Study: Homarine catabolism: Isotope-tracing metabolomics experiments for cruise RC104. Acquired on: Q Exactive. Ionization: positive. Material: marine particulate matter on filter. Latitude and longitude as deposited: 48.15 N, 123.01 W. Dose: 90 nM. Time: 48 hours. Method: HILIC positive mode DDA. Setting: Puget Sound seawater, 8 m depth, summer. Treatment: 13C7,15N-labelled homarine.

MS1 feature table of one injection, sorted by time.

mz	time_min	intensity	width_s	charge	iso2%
480.2435	1.68	3.4e4	25	-	-
287.1121	1.68	3.1e4	25	-	-
259.1173	1.68	2.7e4	27	-	-
222.1333	1.68	2.5e4	22	-	-
241.1067	1.68	2.4e4	27	-	-
410.2531	1.68	2.1e4	28	-	-
452.2121	1.68	2.1e4	33	-	-
205.1068	1.68	2.0e4	21	-	-
101.0600	1.68	1.8e4	27	-	-
410.2014	1.68	1.7e4	28	-	-
261.1482	1.68	1.5e4	19	-	-
237.1329	1.68	1.5e4	9	-	-
367.2684	1.68	1.3e4	25	-	-
229.1431	1.68	1.3e4	15	-	-
345.1512	1.68	1.3e4	16	-	-
424.2169	1.68	1.2e4	25	-	-
312.2164	1.68	1.2e4	18	-	-
321.1538	1.68	1.2e4	7	-	-
223.1325	1.68	1.2e4	28	-	-
305.1590	1.68	1.0e4	18	-	-
201.0756	1.68	9.9e3	9	-	-
552.2643	1.68	9.8e3	15	-	-
423.2411	1.68	8.6e3	10	-	-
368.2425	1.70	4.6e4	28	1	-
314.2167	1.70	4.4e4	21	-	-
375.2136	1.70	3.0e4	22	-	-
317.2105	1.70	2.8e4	25	-	-
253.1641	1.70	2.8e4	22	-	-
372.2222	1.70	2.6e4	21	-	-
358.2429	1.70	2.5e4	24	-	-
308.1699	1.70	2.5e4	24	-	-
340.2113	1.70	2.5e4	28	-	-
371.2616	1.70	2.4e4	25	-	-
163.0752	1.70	1.9e4	34	-	-
121.1012	1.70	1.9e4	52	-	-
211.1327	1.70	1.7e4	31	-	-
358.2582	1.70	1.6e4	25	-	-
133.1011	1.70	1.5e4	43	-	-
362.2166	1.70	1.4e4	31	-	-
307.1900	1.70	1.3e4	39	-	-
